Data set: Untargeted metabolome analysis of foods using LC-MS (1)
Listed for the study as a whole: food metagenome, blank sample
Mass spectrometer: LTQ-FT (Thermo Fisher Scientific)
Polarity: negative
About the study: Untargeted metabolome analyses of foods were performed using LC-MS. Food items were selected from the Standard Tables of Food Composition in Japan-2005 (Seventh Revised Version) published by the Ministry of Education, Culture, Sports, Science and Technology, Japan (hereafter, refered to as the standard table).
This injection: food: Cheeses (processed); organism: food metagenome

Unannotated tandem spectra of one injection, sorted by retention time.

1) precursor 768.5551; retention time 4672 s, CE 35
+ 0-5%: 751.511 / 671.303 / 287.183
++ 5-20%: 481.352
+++ 20-100%: 480.303 / 305.258 / 283.324

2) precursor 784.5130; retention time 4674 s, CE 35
+ 0-5%: 716.288 / 454.164 / 435.359 / 419.375 / 415.281 / 279.281
++ 5-20%: 417.340 / 281.346
+++ 20-100%: 697.362

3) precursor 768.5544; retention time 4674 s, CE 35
+ 0-5%: 484.408 / 462.341
++ 5-20%: 480.388
+++ 20-100%: 305.284 / 283.345

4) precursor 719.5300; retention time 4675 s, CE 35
+ 0-5%: 283.304 / 255.249
++ 5-20%: 282.290
+++ 20-100%: 659.689

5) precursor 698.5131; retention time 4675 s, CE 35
+ 0-5%: 647.661 / 418.470 / 281.343
+++ 20-100%: 436.407 / 279.264

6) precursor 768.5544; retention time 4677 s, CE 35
+ 0-5%: 484.324 / 333.203 / 281.334
++ 5-20%: 480.403
+++ 20-100%: 305.362 / 283.310

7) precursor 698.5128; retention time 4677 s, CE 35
+ 0-5%: 417.131
++ 5-20%: 418.399
+++ 20-100%: 436.359 / 279.248

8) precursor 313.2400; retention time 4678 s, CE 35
+ 0-5%: 293.332 / 215.045 / 185.148 / 129.115
++ 5-20%: 234.178 / 195.209
+++ 20-100%: 295.331 / 277.204 / 233.086 / 183.083

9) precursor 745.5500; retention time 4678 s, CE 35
++ 5-20%: 282.288
+++ 20-100%: 685.701

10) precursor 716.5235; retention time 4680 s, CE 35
+ 0-5%: 480.435 / 478.456 / 256.254 / 254.267
++ 5-20%: 452.294 / 283.324 / 282.313 / 253.203
+++ 20-100%: 281.301 / 255.245

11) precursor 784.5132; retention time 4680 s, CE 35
+ 0-5%: 716.559 / 435.361 / 415.077 / 279.276
++ 5-20%: 454.306 / 417.279
+++ 20-100%: 697.447

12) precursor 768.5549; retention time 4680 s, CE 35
+ 0-5%: 307.375
++ 5-20%: 480.479
+++ 20-100%: 305.277

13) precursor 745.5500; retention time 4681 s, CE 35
+ 0-5%: 704.906
++ 5-20%: 283.315 / 282.314 / 281.326
+++ 20-100%: 685.714

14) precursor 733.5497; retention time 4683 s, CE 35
+ 0-5%: 645.523
+++ 20-100%: 673.627

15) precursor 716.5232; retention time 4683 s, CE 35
+ 0-5%: 480.492 / 478.379 / 453.392 / 254.144
++ 5-20%: 452.318 / 283.341 / 253.183
+++ 20-100%: 282.254 / 281.231 / 255.273

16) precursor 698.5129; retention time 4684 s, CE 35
++ 5-20%: 418.471
+++ 20-100%: 436.421 / 279.278

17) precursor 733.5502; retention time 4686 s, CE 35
+ 0-5%: 645.421
+++ 20-100%: 673.613

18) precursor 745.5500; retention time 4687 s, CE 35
+ 0-5%: 283.308
++ 5-20%: 281.253
+++ 20-100%: 685.542

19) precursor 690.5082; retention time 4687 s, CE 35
+ 0-5%: 654.278 / 282.263
++ 5-20%: 480.332 / 452.358
+++ 20-100%: 255.223 / 227.097

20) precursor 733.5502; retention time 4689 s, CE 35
+ 0-5%: 645.434
+++ 20-100%: 673.688

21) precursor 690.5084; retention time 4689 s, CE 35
+ 0-5%: 672.146 / 644.160 / 480.302
++ 5-20%: 452.353 / 283.311
+++ 20-100%: 255.226 / 227.150

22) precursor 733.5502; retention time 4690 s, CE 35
+++ 20-100%: 674.619 / 673.607

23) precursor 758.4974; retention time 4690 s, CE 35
+ 0-5%: 417.194
++ 5-20%: 415.310 / 409.297 / 391.249 / 279.095
+++ 20-100%: 671.504

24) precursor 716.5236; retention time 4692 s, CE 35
+ 0-5%: 480.383 / 478.395
++ 5-20%: 452.464 / 283.337 / 253.316
+++ 20-100%: 281.299 / 255.222

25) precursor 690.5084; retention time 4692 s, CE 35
+ 0-5%: 480.365 / 434.289 / 406.445
++ 5-20%: 452.354
+++ 20-100%: 283.276 / 255.301

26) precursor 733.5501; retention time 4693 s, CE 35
+++ 20-100%: 674.615 / 673.622

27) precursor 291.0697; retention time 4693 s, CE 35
++ 5-20%: 227.148
+++ 20-100%: 211.094

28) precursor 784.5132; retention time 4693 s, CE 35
+ 0-5%: 435.303 / 433.266 / 419.366 / 418.421 / 279.312
++ 5-20%: 417.322 / 415.261 / 281.274
+++ 20-100%: 698.464 / 697.477

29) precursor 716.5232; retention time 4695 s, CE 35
+ 0-5%: 480.376 / 478.361
++ 5-20%: 452.378 / 253.284
+++ 20-100%: 281.341 / 255.274

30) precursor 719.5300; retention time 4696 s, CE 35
+ 0-5%: 453.355 / 283.277 / 256.286 / 255.254
+++ 20-100%: 659.585

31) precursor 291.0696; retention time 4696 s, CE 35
++ 5-20%: 227.093
+++ 20-100%: 211.069

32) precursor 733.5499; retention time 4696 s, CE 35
+++ 20-100%: 674.664 / 673.616

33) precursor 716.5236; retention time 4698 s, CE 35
+ 0-5%: 480.402 / 478.344 / 434.308 / 283.305
++ 5-20%: 452.281 / 253.306
+++ 20-100%: 281.297 / 255.320

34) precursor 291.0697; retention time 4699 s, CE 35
++ 5-20%: 227.153
+++ 20-100%: 211.127

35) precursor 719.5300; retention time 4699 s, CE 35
+ 0-5%: 256.212 / 255.271
++ 5-20%: 282.329 / 281.304
+++ 20-100%: 659.555

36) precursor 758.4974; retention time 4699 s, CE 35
+ 0-5%: 690.593 / 409.438
++ 5-20%: 415.390 / 391.266
+++ 20-100%: 671.503

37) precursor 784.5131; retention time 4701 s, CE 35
+ 0-5%: 716.526 / 454.288 / 435.451 / 419.425 / 283.223 / 279.263
++ 5-20%: 417.312 / 415.318 / 281.345
+++ 20-100%: 697.439

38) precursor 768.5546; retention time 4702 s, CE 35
+ 0-5%: 462.355 / 332.387 / 306.328
++ 5-20%: 480.360
+++ 20-100%: 305.319

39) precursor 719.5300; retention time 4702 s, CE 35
++ 5-20%: 283.253 / 282.345 / 281.347
+++ 20-100%: 659.598

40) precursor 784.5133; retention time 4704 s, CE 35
+ 0-5%: 716.433 / 454.221 / 435.492 / 419.346 / 415.299 / 279.210
++ 5-20%: 417.367 / 281.334
+++ 20-100%: 697.438

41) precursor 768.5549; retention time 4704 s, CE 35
++ 5-20%: 480.445
+++ 20-100%: 305.268

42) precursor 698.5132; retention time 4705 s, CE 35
+ 0-5%: 279.964
++ 5-20%: 418.393
+++ 20-100%: 436.387 / 279.277

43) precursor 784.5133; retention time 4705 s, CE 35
+ 0-5%: 454.451 / 435.393 / 415.374
++ 5-20%: 418.348 / 417.235
+++ 20-100%: 698.465 / 697.440

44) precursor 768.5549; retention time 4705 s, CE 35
+ 0-5%: 481.364 / 307.218
++ 5-20%: 480.376
+++ 20-100%: 306.378 / 305.283

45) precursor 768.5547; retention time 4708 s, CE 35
+ 0-5%: 462.249
++ 5-20%: 480.506
+++ 20-100%: 305.356 / 283.353

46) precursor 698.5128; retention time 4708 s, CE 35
+ 0-5%: 417.366 / 281.214
++ 5-20%: 418.387
+++ 20-100%: 436.441 / 279.335

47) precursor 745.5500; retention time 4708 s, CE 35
+ 0-5%: 727.446
+++ 20-100%: 685.570

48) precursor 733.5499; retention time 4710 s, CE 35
+++ 20-100%: 673.588

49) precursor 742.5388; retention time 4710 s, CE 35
+ 0-5%: 479.407 / 283.333
++ 5-20%: 478.337 / 279.253
+++ 20-100%: 281.267

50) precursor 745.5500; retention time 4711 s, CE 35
+ 0-5%: 705.092 / 283.309
++ 5-20%: 282.310
+++ 20-100%: 685.585

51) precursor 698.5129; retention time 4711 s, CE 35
+ 0-5%: 654.061 / 467.284 / 416.924 / 255.216 / 239.096 / 196.138
++ 5-20%: 418.459 / 417.724 / 281.341
+++ 20-100%: 436.402

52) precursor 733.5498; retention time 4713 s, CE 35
+ 0-5%: 645.502
+++ 20-100%: 673.605

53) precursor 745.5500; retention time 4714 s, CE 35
+ 0-5%: 700.748 / 658.513 / 283.303 / 281.344
+++ 20-100%: 685.542

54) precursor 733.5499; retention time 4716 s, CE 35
+++ 20-100%: 673.594

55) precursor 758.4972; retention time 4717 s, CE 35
+ 0-5%: 690.436 / 417.327 / 415.221 / 409.269 / 279.327
++ 5-20%: 391.301
+++ 20-100%: 671.497

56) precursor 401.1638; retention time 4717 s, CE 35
+++ 20-100%: 321.330

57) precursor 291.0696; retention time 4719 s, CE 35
++ 5-20%: 227.079
+++ 20-100%: 211.080

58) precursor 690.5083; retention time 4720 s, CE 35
++ 5-20%: 673.004 / 672.391 / 654.154 / 608.316 / 589.258 / 462.321 / 434.478
+++ 20-100%: 480.402 / 452.341 / 227.193

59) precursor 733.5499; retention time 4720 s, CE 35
+ 0-5%: 646.633
+++ 20-100%: 674.607 / 673.588

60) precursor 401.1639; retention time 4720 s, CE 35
+++ 20-100%: 321.278
